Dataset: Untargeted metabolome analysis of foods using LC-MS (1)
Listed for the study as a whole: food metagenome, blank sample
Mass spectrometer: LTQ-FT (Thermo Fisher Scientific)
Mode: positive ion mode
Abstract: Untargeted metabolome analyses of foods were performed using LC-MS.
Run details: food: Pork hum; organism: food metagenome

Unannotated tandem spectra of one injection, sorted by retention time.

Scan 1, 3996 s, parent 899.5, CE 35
[863.1]=100
[856.2]=96
[613.2]=67
[881.3]=67
[759.2]=61
[784.3]=45
[309.1]=42
[724.4]=30
[734.9]=28

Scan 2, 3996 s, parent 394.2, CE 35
[359.2]=100
[377.1]=95
[376.4]=10
[277.2]=6
[378.0]=5
[335.4]=5
[322.9]=4
[279.2]=4
[352.4]=4
[254.8]=2
[350.1]=2

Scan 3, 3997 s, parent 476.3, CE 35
[458.2]=100
[335.4]=63
[415.2]=50
[261.2]=9
[433.2]=7
[243.2]=5
[317.4]=4
[304.5]=2

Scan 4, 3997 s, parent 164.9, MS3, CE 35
[146.9]=100
[129.0]=35

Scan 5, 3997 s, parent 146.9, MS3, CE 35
[68.8]=100
[128.9]=92
[110.9]=4
[70.9]=2

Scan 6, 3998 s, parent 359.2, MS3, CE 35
[277.3]=100
[259.2]=20
[231.3]=16
[295.2]=9
[149.0]=8
[240.8]=8
[121.1]=8
[217.2]=6
[207.1]=5
[147.0]=5
[322.9]=5
[163.1]=5
[131.0]=5
[244.9]=4
[169.7]=4
[155.2]=3
[170.7]=3

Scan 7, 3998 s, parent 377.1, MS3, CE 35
[359.2]=100
[341.5]=71
[358.6]=68
[222.1]=22
[316.7]=6
[277.4]=6

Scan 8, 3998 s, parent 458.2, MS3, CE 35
[415.2]=100
[261.2]=20
[243.3]=15
[154.9]=3
[415.8]=3
[304.4]=2

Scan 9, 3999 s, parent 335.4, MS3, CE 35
[317.4]=100
[243.4]=94
[261.1]=54
[161.0]=32
[201.0]=26
[287.4]=25
[131.2]=25
[118.8]=16
[183.2]=15
[191.0]=15
[147.2]=14
[128.0]=14
[279.2]=13
[199.4]=12
[173.2]=12
[299.3]=12
[105.2]=11
[244.7]=11
[137.0]=10
[217.4]=10
[181.3]=10
[167.1]=9
[211.4]=9
[132.9]=9
[187.1]=8
[123.1]=8
[253.3]=8
[307.0]=8
[241.5]=8
[219.2]=7
[233.3]=7
[121.2]=7
[109.0]=6
[305.5]=6
[135.5]=6
[163.2]=5

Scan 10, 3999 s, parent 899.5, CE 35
[844.6]=100
[857.7]=100
[533.1]=99
[804.8]=52
[449.5]=21

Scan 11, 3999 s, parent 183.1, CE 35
[165.0]=100
[146.9]=53
[128.9]=12

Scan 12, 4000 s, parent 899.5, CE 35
[533.9]=100
[837.3]=85
[823.0]=53
[738.2]=50
[715.4]=47
[404.6]=36
[568.3]=29
[736.3]=22
[800.2]=17
[840.8]=17
[445.0]=15
[882.6]=12
[818.5]=11
[647.4]=9
[865.8]=7

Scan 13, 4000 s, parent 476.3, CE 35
[458.2]=100
[415.3]=42
[335.3]=42
[261.3]=8
[243.3]=5
[433.2]=4
[317.3]=2

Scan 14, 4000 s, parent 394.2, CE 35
[377.1]=100
[359.1]=73
[376.2]=11
[295.3]=4
[279.1]=3
[363.9]=3
[244.3]=2

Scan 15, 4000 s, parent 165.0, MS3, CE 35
[147.0]=100
[128.9]=21
[87.1]=3
[69.0]=2

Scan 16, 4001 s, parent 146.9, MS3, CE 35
[69.0]=100
[128.9]=65
[110.9]=13

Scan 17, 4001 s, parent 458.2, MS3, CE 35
[415.2]=100
[261.2]=13
[243.3]=5
[304.4]=3
[293.1]=3
[335.1]=2
[441.0]=2

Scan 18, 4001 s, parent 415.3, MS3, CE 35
[261.1]=100
[243.1]=20
[331.3]=16
[233.2]=14
[163.2]=7
[271.5]=6
[272.4]=3
[373.3]=2

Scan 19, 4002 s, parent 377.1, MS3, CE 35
[359.2]=100
[295.2]=19

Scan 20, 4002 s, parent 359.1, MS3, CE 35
[277.3]=100
[231.2]=49
[171.4]=25
[193.3]=17
[175.3]=15
[219.1]=12
[173.5]=8
[154.9]=7
[241.6]=6
[259.3]=5

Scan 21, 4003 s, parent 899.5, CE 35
[882.5]=100
[548.5]=55
[567.4]=48
[863.6]=40
[674.3]=24
[702.8]=24

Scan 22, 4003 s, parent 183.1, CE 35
[164.9]=100
[146.9]=47
[128.9]=12

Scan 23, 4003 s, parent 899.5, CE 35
[297.2]=100
[307.7]=30
[725.3]=19

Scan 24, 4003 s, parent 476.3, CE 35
[458.2]=100
[335.4]=51
[415.3]=32
[261.2]=8
[317.2]=5
[304.5]=4
[243.2]=4
[433.2]=3
[435.3]=3

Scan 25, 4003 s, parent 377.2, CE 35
[360.1]=100
[342.8]=8
[361.2]=7
[366.5]=5
[209.3]=3
[153.0]=2
[219.2]=2
[295.0]=2
[151.2]=2

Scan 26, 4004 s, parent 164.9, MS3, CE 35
[147.0]=100
[128.9]=22

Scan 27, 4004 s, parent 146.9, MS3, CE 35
[128.9]=100
[69.0]=83

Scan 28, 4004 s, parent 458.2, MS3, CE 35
[415.3]=100
[261.3]=18
[243.3]=9
[304.4]=3
[163.2]=2

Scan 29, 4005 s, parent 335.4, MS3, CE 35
[243.3]=100
[317.3]=57
[261.3]=39
[276.9]=17
[158.8]=13
[245.0]=13
[105.1]=11
[185.1]=10
[219.0]=9
[233.0]=8
[147.2]=8
[275.2]=6
[201.2]=6
[141.0]=6
[208.9]=5
[299.4]=5
[135.1]=4

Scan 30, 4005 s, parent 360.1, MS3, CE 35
[278.3]=100
[296.3]=37
[300.1]=12
[163.1]=5
[232.2]=4
[203.9]=4
[140.0]=3
[213.3]=3
[242.1]=3

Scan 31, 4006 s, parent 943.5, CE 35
[873.4]=100
[797.4]=60
[780.8]=54
[635.0]=14
[925.8]=13

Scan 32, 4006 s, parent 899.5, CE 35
[668.5]=100
[769.4]=46
[496.3]=45

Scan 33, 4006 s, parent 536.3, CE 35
[518.3]=100
[500.5]=6

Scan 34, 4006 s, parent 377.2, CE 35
[360.1]=100
[359.3]=27
[360.9]=24
[177.0]=7
[369.0]=7
[311.4]=6
[342.3]=6
[262.2]=6
[348.2]=5
[259.2]=5
[337.3]=5
[144.7]=5
[284.4]=4
[347.2]=4
[201.3]=4
[343.0]=4
[155.1]=3
[221.1]=3
[291.1]=3
[355.3]=3
[179.3]=3
[317.4]=3
[372.2]=3
[121.1]=2
[226.9]=2
[285.1]=2
[215.5]=2
[318.2]=2
[301.1]=2
[361.5]=2

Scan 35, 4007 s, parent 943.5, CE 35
[913.9]=100
[802.6]=79
[291.5]=38
[442.7]=32

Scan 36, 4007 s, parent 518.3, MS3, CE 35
[500.5]=100
[184.0]=31
[258.4]=4
[181.2]=2

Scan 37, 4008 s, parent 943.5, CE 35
[927.1]=100
[441.7]=35
[797.3]=27
[605.4]=22
[762.7]=15
[925.5]=9
[599.4]=7
[441.1]=7
[761.8]=7

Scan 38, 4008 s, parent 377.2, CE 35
[360.1]=100
[361.3]=10
[278.7]=6
[341.2]=5
[296.4]=4
[156.7]=4
[343.2]=4
[314.3]=3
[283.2]=2
[125.0]=2
[342.4]=2
[294.5]=2

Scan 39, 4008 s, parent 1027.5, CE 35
[879.4]=100
[459.2]=73

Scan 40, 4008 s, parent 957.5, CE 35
[795.2]=100
[615.8]=88
[288.2]=58
[338.8]=36
[926.9]=18
